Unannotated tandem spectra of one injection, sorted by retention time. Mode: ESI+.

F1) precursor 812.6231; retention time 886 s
182.8753 46
310.9995 66
335.9806 59
355.0213 65
382.1363 54
427.1581 51
438.9251 54
492.1977 57
502.2878 56
505.0336 49
507.4343 54
520.4306 49
580.8524 62
612.2387 47
613.9802 69
616.0654 53
644.9485 53
679.0454 51
778.2868 51
794.6705 50
797.7288 62
812.6199 100

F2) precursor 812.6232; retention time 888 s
125.0124 63
184.0612 75
185.0708 100
280.7475 91
382.2647 54
390.8065 57
404.1114 57
475.8596 73
491.9322 61
586.1678 66
591.0730 52
602.6633 75
632.9634 48
638.9414 48
675.7098 52
699.8094 54
718.3033 54
721.1367 57
724.5897 48
797.4520 66
799.4672 57
808.5442 55

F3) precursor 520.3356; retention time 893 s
98.9765 5
104.1032 21
124.9949 7
184.0811 3
199.7650 4
295.8810 4
337.2681 5
345.1698 4
348.8540 4
364.3295 4
391.9142 4
405.8997 4
413.1300 5
415.1159 4
422.9097 3
449.9666 4
459.2616 5
482.7696 3
502.3123 15
503.3138 6
518.3006 4
520.3311 100

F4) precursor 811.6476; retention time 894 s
98.9776 41
104.0987 100
125.0046 54
184.0820 56
267.1808 61
325.0233 87
385.2399 70
401.0991 45
449.9905 56
502.7757 61
537.8932 72
543.9112 49
547.3007 44
549.9422 63
640.7531 44
641.2440 61
641.7639 70
656.8466 46
664.0016 58
680.0366 58
726.1650 68
811.6492 68

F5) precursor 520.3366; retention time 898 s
96.9302 8
104.1041 34
124.9995 7
263.9781 9
301.9990 9
313.2756 13
315.2789 13
371.1308 11
374.9067 9
383.6780 8
388.1253 11
392.6884 9
431.9119 12
453.0872 9
459.2440 47
460.2542 21
474.1713 8
486.3268 8
502.3201 26
503.3233 9
518.3143 32
520.3320 100

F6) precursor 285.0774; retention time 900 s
89.0436 5
91.0578 4
117.0468 3
118.0602 4
119.0684 6
126.9407 1
130.0930 1
131.0750 2
134.9654 2
155.0350 2
206.1113 3
256.0625 3
256.9288 1
257.7965 1
258.0896 4
259.0651 4
269.1435 3
279.3094 2
285.0762 100

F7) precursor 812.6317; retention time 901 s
104.1168 44
274.8854 34
299.1664 58
313.2793 42
372.1572 35
376.9079 38
421.3523 38
552.9404 69
570.2432 48
619.5495 43
643.1520 53
666.0099 38
668.1456 42
693.0892 38
702.7535 40
723.0434 45
725.1371 49
732.8905 43
741.4196 34
744.6849 34
753.2161 36
812.6276 100

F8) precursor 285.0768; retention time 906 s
91.0460 5
104.0410 2
113.0114 2
116.0443 2
117.0654 4
118.0542 2
119.0607 2
125.0241 3
126.0463 2
139.0191 4
143.0668 2
153.1000 3
256.9454 1
257.0998 4
259.0754 3
285.0757 100

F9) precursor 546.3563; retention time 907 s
93.0633 13
103.0502 10
104.0996 25
108.1111 10
121.0958 11
124.9917 11
293.2186 12
306.8916 10
315.1517 12
341.1120 15
346.0035 11
360.8657 11
365.0195 11
383.0680 11
387.0764 18
414.2975 100
415.2843 11
443.1993 12
455.3533 13
513.2714 11
519.9228 10
528.8475 11

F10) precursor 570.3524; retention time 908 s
104.1050 20
288.0723 7
312.1570 6
314.0186 5
331.9707 6
341.1225 7
353.8767 9
372.0839 5
411.0424 7
430.8045 5
435.3236 7
440.0591 7
453.0242 4
453.2965 5
460.7681 7
462.9788 6
465.9731 5
508.2172 4
521.9011 6
552.3322 28
552.5623 6
570.3593 100

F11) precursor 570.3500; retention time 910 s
93.0675 27
104.1048 100
112.0292 30
124.9960 34
320.2632 29
342.9851 27
377.3155 24
415.1773 24
422.8545 23
426.7730 27
444.2296 23
447.3126 33
456.2147 27
459.8805 25
462.1746 27
468.2718 22
470.2586 29
489.9214 23
512.9709 26
524.9144 25
536.2795 22
568.2825 27

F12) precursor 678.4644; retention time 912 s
124.9989 10
274.9993 12
297.8387 12
299.1309 9
308.0132 11
323.1633 11
342.9008 10
350.9829 8
357.8658 12
394.1623 13
452.3172 14
459.0888 8
490.7481 12
507.1105 9
550.4194 9
610.2478 16
634.3325 8
637.8938 8
643.4190 11
658.3788 8
662.3805 10
678.4619 100

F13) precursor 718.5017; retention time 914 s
240.0951 6
273.9945 6
289.9727 8
300.0202 6
321.1836 6
322.0167 5
325.0323 6
375.7369 9
496.3971 6
503.2523 6
518.3107 16
519.3153 6
551.9875 8
594.7787 5
602.3188 6
608.2587 6
646.6874 7
648.3416 6
664.3404 6
666.6993 5
716.2249 6
718.5001 100

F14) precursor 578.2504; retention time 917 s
94.0267 11
104.1201 8
215.1821 8
268.0032 8
283.9890 10
285.0890 9
302.0634 11
322.0114 100
322.6901 10
323.0157 16
326.0159 11
337.9030 10
342.0356 8
358.7515 8
373.9125 12
374.0710 9
397.8737 9
439.8643 9
496.4064 9
513.8534 9
540.0823 11
560.2631 13

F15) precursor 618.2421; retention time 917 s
104.1044 17
105.1119 4
306.0666 5
312.2563 5
313.2882 7
315.1223 6
346.1474 5
459.2682 5
478.3233 5
480.1604 4
496.3238 5
514.0500 5
516.3037 8
518.3152 30
518.4590 5
519.3224 7
519.5341 6
553.2470 7
574.9297 5
583.3027 5
615.2845 4
618.2397 100

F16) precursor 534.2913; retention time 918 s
104.1050 31
105.1057 9
320.2362 13
347.2487 8
348.2828 7
360.8344 7
379.1122 8
387.8460 7
398.9204 8
401.2494 11
411.8872 9
422.2627 8
440.8934 8
448.9215 9
473.2981 7
475.2222 100
476.1978 7
476.3201 6
496.3088 7
504.8472 11
510.1036 9
534.2930 87

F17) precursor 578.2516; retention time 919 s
102.0872 41
125.0097 44
128.8380 40
262.9544 34
266.8374 29
268.0088 30
296.0299 36
303.9479 28
315.9980 31
322.0227 100
326.0057 40
327.9416 40
335.1465 27
364.8212 33
379.9424 36
478.3215 31
480.4091 31
496.3698 30
525.3218 33
561.2665 30
571.9688 31
573.5100 41

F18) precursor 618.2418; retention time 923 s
104.1010 16
119.0817 8
267.0934 8
287.9147 7
290.9656 9
297.0661 9
301.1337 7
305.9686 8
320.8818 7
342.3145 6
347.0125 7
366.0114 6
425.9052 8
441.3503 6
459.2661 7
464.7471 8
492.8691 8
494.1468 6
519.3208 13
573.0651 6
616.7142 6
618.2431 100

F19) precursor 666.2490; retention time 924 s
102.0865 42
104.1005 100
293.9576 27
368.9821 28
378.1336 30
477.1281 25
481.0519 27
494.2218 34
496.3673 44
518.2959 31
529.3743 30
550.2556 59
552.2565 98
553.2331 78
554.2484 84
555.3102 34
577.3588 26
584.2693 36
587.8580 27
594.2977 26
627.6238 32
664.4662 33

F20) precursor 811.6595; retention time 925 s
124.9948 85
184.0703 63
273.9556 21
400.0520 23
430.2866 25
488.2198 25
558.2382 28
577.0906 28
577.8920 25
591.6451 22
613.8590 26
622.8602 22
636.9863 21
658.2076 24
663.2367 28
734.5565 24
736.6124 24
771.1455 33
776.6364 26
795.2784 32
795.6505 22
811.6677 100

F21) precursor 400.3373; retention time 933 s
85.0235 3
204.7893 1
271.0472 1
283.2644 1
283.9339 2
299.1508 2
309.0331 1
315.1833 2
316.8720 2
331.8411 2
334.8445 3
341.2596 17
341.3905 3
342.2523 2
343.0241 1
346.0157 1
360.8967 3
376.8714 2
398.1786 2
400.3381 100

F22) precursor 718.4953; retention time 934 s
122.0984 6
124.9983 6
185.0882 6
214.9267 6
317.8994 6
353.2061 6
374.9739 6
414.2210 9
424.8458 6
429.2339 6
440.9813 7
461.1128 6
476.8148 8
481.8981 6
496.4261 8
531.0850 6
545.1748 7
550.2670 7
570.2679 7
604.8753 6
701.4520 6
718.4922 100

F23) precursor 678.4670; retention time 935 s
107.0413 10
125.0008 9
294.1369 10
295.2352 7
299.1255 8
313.2711 10
348.2547 9
418.6995 8
488.2722 8
493.3636 7
496.3484 9
508.2437 8
518.8183 9
532.2402 9
534.8214 7
543.8589 7
564.1899 8
608.0256 9
625.2800 8
638.5206 10
654.1634 8
678.4631 100

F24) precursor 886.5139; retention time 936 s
265.9787 32
267.9905 65
283.9925 100
288.2896 24
322.0316 33
330.9039 25
371.1057 31
419.2298 38
518.2856 36
547.1529 30
554.2235 33
566.1124 37
569.9036 22
592.1436 27
648.7166 36
799.0056 37
799.4457 26
802.9866 24
809.3961 31
842.7379 32
868.9928 27
870.5052 36

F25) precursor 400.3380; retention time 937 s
144.1003 4
269.9641 3
283.2552 4
299.1511 5
302.0071 2
317.8760 3
325.9315 2
333.8529 4
341.2572 15
341.8853 2
341.9833 1
342.2676 5
347.8008 1
353.8716 2
358.8840 3
362.8973 2
364.8431 2
379.2481 1
398.3015 1
400.3369 100

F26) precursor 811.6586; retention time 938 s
98.9764 36
104.1000 27
127.1070 37
264.2630 23
320.3919 27
325.2596 38
354.9135 25
374.9951 31
451.9497 34
460.7638 18
476.2280 39
534.2710 20
550.3719 26
592.3065 18
625.4438 24
643.0443 18
663.2555 24
682.7706 30
724.7549 18
781.9299 34
810.0705 28
811.6621 100

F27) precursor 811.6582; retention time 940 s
86.0890 23
104.0985 16
124.9931 23
364.8591 18
398.1035 18
410.9672 16
426.9102 14
518.9319 15
588.9023 24
603.4865 14
611.1951 14
632.4892 28
654.2751 18
659.1045 16
691.1353 18
701.7729 18
711.6746 15
718.0248 16
739.3322 23
743.8522 14
796.6379 20
811.6489 100

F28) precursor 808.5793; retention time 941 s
154.0895 18
285.0813 19
308.9039 16
467.2588 16
590.0716 16
604.7674 20
608.5909 18
625.5065 32
670.3895 16
679.9134 19
680.0274 16
691.2584 16
694.1851 16
706.1390 18
734.2825 17
736.0817 17
749.5790 18
750.5323 20
774.5081 18
776.4866 19
788.5956 18
808.5701 100

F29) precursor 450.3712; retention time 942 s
105.0603 84
145.1203 83
233.8598 36
283.1091 48
298.9654 62
301.0350 59
302.0061 64
322.1647 36
329.8365 70
335.1707 55
336.8791 49
378.8739 54
391.1017 67
395.0570 36
397.3207 100
398.3258 26
407.1713 67
412.4612 25
414.3143 70
415.4211 25
425.9331 41
431.1794 38

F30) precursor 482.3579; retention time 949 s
98.9782 11
104.1040 35
124.9921 4
125.0327 4
136.0305 3
283.1514 3
293.9130 2
317.9067 3
321.0156 2
340.2887 3
340.9090 2
354.8460 3
366.3862 2
371.0493 2
379.2564 3
405.2661 3
439.8286 2
442.5272 3
464.3452 2
475.9358 2
480.3278 8
482.3567 100

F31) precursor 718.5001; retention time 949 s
94.9870 7
104.1022 10
276.1270 7
308.0714 7
319.0766 8
332.0587 8
358.9978 7
361.7401 7
400.3422 8
437.9913 10
495.4017 7
513.8513 8
564.8703 8
577.9897 9
613.2585 7
638.8832 8
649.1991 7
672.6796 9
676.2168 10
690.0181 9
699.1830 9
718.5060 100

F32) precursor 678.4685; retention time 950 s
104.1191 5
124.9942 12
231.8258 6
271.1405 5
285.1153 6
317.1317 5
319.0118 5
335.1644 5
337.1817 6
339.2724 6
341.0677 6
350.8246 4
422.9085 5
464.1734 5
508.2121 5
543.7626 4
544.3250 29
545.8972 4
550.0719 7
553.7158 6
617.8188 6
678.4625 100

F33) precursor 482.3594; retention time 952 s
98.9788 8
104.1039 34
109.0467 4
124.9997 5
141.1591 3
142.0226 3
167.1132 3
265.9991 4
293.0058 3
307.8901 3
330.9304 3
339.2804 3
339.9548 3
347.1654 3
403.0413 3
410.0152 3
414.9814 3
463.3573 3
464.3640 3
465.3588 5
480.3361 15
482.3539 100

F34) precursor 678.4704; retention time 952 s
102.9157 6
104.1008 9
363.6590 6
407.9521 11
415.9635 7
463.2307 5
484.7271 8
485.0137 6
485.3048 6
522.3490 5
528.0767 5
529.1200 5
544.3478 5
545.3515 5
563.1179 7
587.1011 5
618.0525 7
632.2283 5
635.7501 5
646.2786 7
664.1204 6
678.4716 100

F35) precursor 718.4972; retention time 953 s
124.9945 8
289.8964 5
301.1391 5
319.8128 6
342.0152 8
387.0358 7
405.9342 7
464.2813 6
466.6952 6
488.0153 6
510.1880 6
540.1409 5
544.3065 7
559.7866 7
560.6919 6
608.0910 6
617.2775 6
633.9090 5
638.2078 6
645.1068 6
716.4980 5
718.4924 100

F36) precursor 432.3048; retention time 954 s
86.9446 7
93.0556 8
107.0752 27
119.0814 13
241.0332 11
261.1216 14
276.9135 12
297.2123 18
301.1341 12
306.2015 13
308.2305 12
310.8075 7
321.2377 15
337.1800 15
338.1425 16
339.2880 10
351.6880 5
357.1127 20
412.1298 7
412.3672 14
414.3000 100
415.3123 31

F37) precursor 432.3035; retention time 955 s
121.0898 15
130.9410 22
135.1223 37
169.1039 24
278.1668 23
330.8527 13
334.9647 24
339.1490 12
339.2708 35
341.8637 31
357.2462 24
365.0340 22
368.0867 26
396.2057 19
405.9028 25
408.1775 18
410.7675 26
414.1742 16
414.2940 100
415.1967 12
415.3104 34
423.7807 21

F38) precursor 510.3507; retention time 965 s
98.9785 61
104.0998 100
113.0804 58
117.0048 32
321.2419 42
322.8616 46
330.9296 62
353.8810 62
356.9975 39
367.2842 51
374.0646 49
391.0284 49
406.1115 35
411.0071 44
412.2732 36
420.8994 42
424.1940 53
433.8292 46
435.1514 58
450.1663 47
470.3351 39
491.2773 33

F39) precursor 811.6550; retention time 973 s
104.1080 40
107.0501 23
124.9924 16
184.0673 24
265.1390 17
277.2105 16
332.1762 19
347.1588 16
370.0593 21
418.7574 18
454.2930 20
560.1190 25
594.9577 15
631.3129 20
632.3837 16
753.4330 16
758.1350 16
760.6046 28
776.3269 16
776.7022 15
796.6415 20
811.6630 100

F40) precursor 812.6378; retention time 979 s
124.9981 25
184.0679 31
301.0218 17
318.0538 12
361.0807 14
455.2929 11
495.3975 10
602.8865 14
644.9064 14
654.9837 13
678.5053 11
684.7918 19
727.4811 15
733.2548 11
761.9963 11
786.6021 16
794.4091 12
795.1490 18
795.6682 10
808.8575 12
810.3003 28
812.6405 100

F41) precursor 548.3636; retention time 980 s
98.9845 4
103.0478 3
104.1076 10
105.0954 4
107.1042 2
121.0902 2
124.9924 3
135.1147 2
339.2658 6
367.1335 2
414.2935 100
414.8358 2
415.1823 2
415.2991 28
416.3150 9
432.3131 12
433.3091 5
451.2869 2
454.3135 2
530.3798 4
531.3438 3
548.3672 52

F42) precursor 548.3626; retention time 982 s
93.0595 2
104.1018 13
105.0651 4
106.0710 2
107.0867 5
109.1009 2
124.9980 3
125.1236 2
268.8279 2
312.8862 2
321.2509 3
340.2746 3
414.2985 100
415.2970 31
416.3005 9
424.7682 2
432.3103 13
433.3077 5
454.2856 6
516.3611 2
530.3690 2
548.3679 31

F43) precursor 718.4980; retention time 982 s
95.0836 6
124.9908 9
151.0815 5
184.0661 5
260.8318 6
260.9865 5
303.8880 5
312.1295 5
325.0447 5
391.0424 9
429.1581 5
439.0389 5
476.0070 5
481.8483 5
488.2878 6
489.3723 4
510.2686 5
525.1956 5
580.2007 6
606.1804 7
705.5043 5
718.4985 100

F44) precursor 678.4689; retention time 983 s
105.1001 5
124.9885 5
184.1298 5
259.8128 5
270.0564 5
315.9223 6
321.1395 4
468.1876 6
500.2299 6
501.3096 5
510.9950 6
533.6750 5
535.2953 7
539.8315 6
576.1096 6
580.1870 5
613.2127 5
626.1202 6
662.4133 5
668.8194 6
676.4297 10
678.4682 100

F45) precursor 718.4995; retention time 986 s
104.1110 4
124.9870 4
271.9862 3
327.1344 4
334.1409 3
335.2042 4
356.9267 4
370.9604 3
382.9504 3
418.1787 3
470.2703 3
504.3071 3
535.1132 4
544.6499 3
561.1376 4
576.2153 3
604.5620 3
650.7364 3
697.1432 3
703.0026 4
716.0992 3
718.4938 100

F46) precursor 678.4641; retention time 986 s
104.1075 4
184.0769 6
292.1013 4
301.1110 4
314.9612 4
354.1572 4
357.9485 4
376.0213 4
395.9507 4
437.9492 4
506.2496 3
509.9942 4
518.9857 4
538.0725 4
540.9693 4
564.3104 4
580.3306 4
582.5182 4
613.1329 4
642.5947 5
655.4557 4
678.4716 100

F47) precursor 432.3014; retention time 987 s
107.0895 29
121.0920 15
123.1103 11
256.8528 11
266.0130 10
276.9074 10
283.2014 15
294.1952 17
304.1794 12
307.2028 11
311.2943 11
313.1703 13
321.2516 28
330.1139 11
339.2532 26
340.2585 20
357.1585 11
362.1654 12
414.3007 100
415.3003 54
421.2058 11
432.3042 11

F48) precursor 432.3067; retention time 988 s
102.0826 11
107.0735 12
108.9149 7
226.0188 15
278.1747 15
304.2017 12
304.8698 13
309.1903 12
312.1886 11
321.2439 19
331.0261 12
338.0035 6
339.3535 8
347.1699 12
348.9530 8
361.1731 10
372.2778 10
394.8268 7
396.2798 13
412.0667 6
414.2957 100
415.3004 19

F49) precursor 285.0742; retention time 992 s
53.0638 2
91.0467 6
100.9887 2
103.9996 1
116.0467 2
117.0502 4
118.9662 1
123.0230 3
125.0197 3
125.0929 1
154.0560 3
180.0766 2
208.1353 1
257.0659 5
258.0864 1
259.0706 3
265.9902 1
269.0459 2
285.0770 100

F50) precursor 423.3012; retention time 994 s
105.9559 4
107.0784 5
277.9214 3
282.1108 4
309.0500 7
321.6713 3
335.1455 7
336.1752 7
341.1563 7
347.8769 5
351.1541 9
365.1224 7
377.1970 5
378.2127 7
384.1613 6
387.1892 7
404.0408 5
407.1785 7
407.3925 7
423.3052 100

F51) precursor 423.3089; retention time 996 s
136.8184 3
238.1251 7
269.9473 10
316.0292 5
329.1098 9
335.1558 28
338.1632 9
340.1512 8
341.1636 9
343.7943 7
353.1660 7
358.2130 10
378.2906 4
382.1495 4
389.3616 5
421.2012 4
423.3069 100

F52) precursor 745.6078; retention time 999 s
124.9937 100
256.9435 63
301.9902 63
325.1376 60
332.1631 73
366.9824 85
369.7841 85
371.2237 69
374.0363 82
427.8221 60
439.9409 84
444.1738 58
480.9374 61
517.9448 63
523.7906 65
571.0201 63
585.9243 60
615.0028 60
620.7748 58
694.0718 66
700.0172 56
702.9349 73

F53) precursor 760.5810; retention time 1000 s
310.9267 9
342.0145 10
428.9118 9
444.9871 9
448.2817 12
456.9027 12
475.2047 12
490.1917 12
533.2883 8
590.9424 9
609.0066 10
624.5085 9
656.1486 8
661.1462 12
665.2885 8
667.3438 8
672.1275 10
699.7094 9
717.0779 12
745.5539 10
758.5882 13
760.5720 100

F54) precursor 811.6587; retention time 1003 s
104.0987 29
124.9984 100
184.0723 28
258.0108 12
262.2448 13
311.1756 15
341.9707 13
345.1162 14
382.2338 16
402.0041 12
502.3405 11
503.3275 14
505.3683 13
506.3510 11
536.2516 11
593.0134 11
608.8385 14
656.8095 14
748.1479 22
752.5076 12
808.5403 13
811.6652 91

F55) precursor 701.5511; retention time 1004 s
124.9948 24
184.0662 11
321.2098 4
339.8176 5
341.2823 5
343.1154 5
379.7749 5
464.7769 8
471.1164 5
507.0545 5
530.4491 4
533.4249 6
544.2133 6
591.2455 5
605.3187 6
607.9630 5
611.9560 5
622.2006 5
657.4105 5
661.7844 5
662.7584 7
701.5476 100

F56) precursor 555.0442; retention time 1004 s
105.0685 26
140.0553 26
277.0169 41
287.0480 20
296.0457 23
313.3200 27
324.0591 100
326.0549 24
352.0473 26
368.0537 56
371.2131 36
385.2485 20
397.0315 20
405.7128 21
422.1295 23
454.1045 20
454.2882 84
455.2988 92
461.8111 21
462.8527 27
472.3257 23
481.0199 23

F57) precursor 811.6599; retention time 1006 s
104.1007 18
107.1098 14
125.0100 23
185.0754 12
280.1051 17
307.2593 14
310.3022 14
318.8334 24
378.9971 19
426.4029 13
467.6750 14
661.1401 16
682.8434 16
684.7372 13
696.2805 13
706.1593 17
716.1650 14
751.5597 12
753.4719 17
755.8003 14
788.5583 14
811.6600 100

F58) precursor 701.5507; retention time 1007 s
98.9825 9
106.0411 5
124.9995 9
184.0697 7
250.3161 4
315.1586 4
337.2745 5
358.2302 5
410.9913 6
477.2224 6
527.3588 6
529.2420 5
533.2065 4
562.8759 6
598.1346 4
614.8189 5
614.9446 5
619.1111 4
621.9808 5
645.2309 4
684.5201 4
701.5447 100

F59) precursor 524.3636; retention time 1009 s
91.0437 9
98.9767 21
104.0967 15
124.9969 44
126.9653 9
184.0832 7
229.7809 7
309.1823 6
323.7965 8
332.8473 7
345.8194 6
409.1311 8
425.0246 7
437.8762 8
440.7927 6
441.7966 7
456.2328 7
465.2343 17
482.7340 6
506.3589 14
522.5900 8
524.3624 100

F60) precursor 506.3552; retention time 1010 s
109.1008 18
256.8588 12
258.1400 11
286.9777 13
290.2800 17
303.1902 16
342.1723 12
365.9492 16
366.9009 14
367.3003 21
392.9885 13
443.2518 17
445.7201 18
449.0843 13
461.2589 83
462.2654 100
463.2407 16
463.9494 15
489.3101 13
491.8607 15
496.8293 15
504.2970 69

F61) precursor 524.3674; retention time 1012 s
71.9742 10
98.9775 29
102.0825 15
124.9976 100
156.8392 12
157.0193 10
184.0673 16
220.8875 14
325.1335 11
329.2676 12
341.3001 23
360.9712 10
364.2383 9
367.8251 8
372.1144 10
396.9287 12
454.2872 16
460.1119 15
495.8391 11
504.3064 11
505.7545 11
522.3533 17

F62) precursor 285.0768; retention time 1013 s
103.0441 1
116.0681 3
117.0531 7
118.0594 5
119.0608 3
121.1192 1
125.0068 2
126.0100 1
133.9448 4
136.0626 2
143.0908 2
165.0003 3
221.1017 1
221.1872 2
243.0719 3
257.0845 3
259.0849 4
285.0783 100

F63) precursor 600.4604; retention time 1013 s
91.0525 13
197.9422 10
292.9055 10
321.0014 9
327.1945 15
335.1852 11
338.1222 10
341.2914 27
342.8742 8
371.2285 15
415.2586 100
416.2569 46
421.8038 9
422.8985 15
447.2192 9
453.0701 10
489.9302 8
531.1285 9
543.2177 8
581.2385 10
583.4225 10
600.4672 16

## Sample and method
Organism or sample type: Homo sapiens
MS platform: micrOTOF-Q II
Study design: Hospitalized patients with moderate or severe COVID-19 were enrolled in a randomized trial of chloroquine plus placebo versus chloroquine plus colchicine. Blood samples were profiled by LC-MS metabolomics to describe the clinical profile and systemic inflammation.
Material: blood
Clinical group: COVID-19 (SARS-CoV-2), hospitalized
Method: reverse phase C18, ESI positive, micrOTOF-Q II
Extract: acetonitrile-methanol (1:1)
Dataset: Randomized clinical trial for the treatment of moderate to severe cases of the disease caused by the new coronavirus-2019 with chloroquine and placebo versus chloroquine and colchicine
